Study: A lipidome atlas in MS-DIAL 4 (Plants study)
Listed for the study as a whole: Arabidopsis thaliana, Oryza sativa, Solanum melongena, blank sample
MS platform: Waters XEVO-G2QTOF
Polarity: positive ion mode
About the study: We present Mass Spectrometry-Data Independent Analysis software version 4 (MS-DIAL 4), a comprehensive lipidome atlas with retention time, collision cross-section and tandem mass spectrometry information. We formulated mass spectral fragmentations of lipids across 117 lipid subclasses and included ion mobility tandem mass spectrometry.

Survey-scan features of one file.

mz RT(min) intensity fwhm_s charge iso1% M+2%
536.4314 12.20 6.1e2 4 1 53 -
996.9528 12.20 2.9e2 5 - - -
188.9585 12.20 1.5e3 57 - - -
450.3536 12.20 8.3e2 2 - - -
125.1080 12.20 4.2e2 4 - - -
1073.0107 12.20 3.7e2 3 1 49 -
921.9349 12.21 5.9e2 3 - - -
420.3219 12.21 2.7e2 4 - - -
921.9092 12.21 7.0e2 3 - - -
948.9282 12.21 5.7e2 2 - - -
478.3585 12.21 3.2e2 2 - - -
536.4365 12.22 7.0e2 3 - - -
413.2582 12.22 6.3e2 2 - - -
970.9334 12.22 4.8e2 2 - - -
381.2953 12.22 3.6e2 2 - - -
187.1256 12.22 3.2e2 3 - - -
199.1720 12.22 5.6e2 3 - - -
371.3112 12.22 3.6e2 4 - - -
171.1336 12.23 5.6e2 3 - - -
419.3122 12.23 5.0e2 6 - - -
987.8036 12.23 4.3e2 1 - - -
142.9388 12.23 2.7e2 3 - - -
167.0326 12.23 6.7e2 2 - - -
871.5841 12.23 6.0e2 3 - - -
399.3351 12.23 4.3e2 2 - - -
195.1235 12.23 3.9e2 4 - - -
1073.9868 12.23 2.9e2 3 - - -
948.9591 12.23 5.8e2 2 - - -
893.5394 12.23 3.5e2 1 - - -
428.3872 12.23 3.4e2 6 - - -
279.1564 12.24 1.3e3 2 - - -
113.0705 12.24 4.7e2 2 - - -
327.0757 12.24 2.8e2 3 - - -
947.9474 12.25 6.4e2 3 - - -
157.1337 12.25 3.3e2 2 - - -
207.1612 12.25 2.7e2 3 - - -
195.1251 12.25 9.3e2 2 - - -
205.0857 12.25 2.8e2 4 - - -
871.5948 12.26 5.7e2 2 - - -
209.0818 12.26 3.2e2 4 - - -
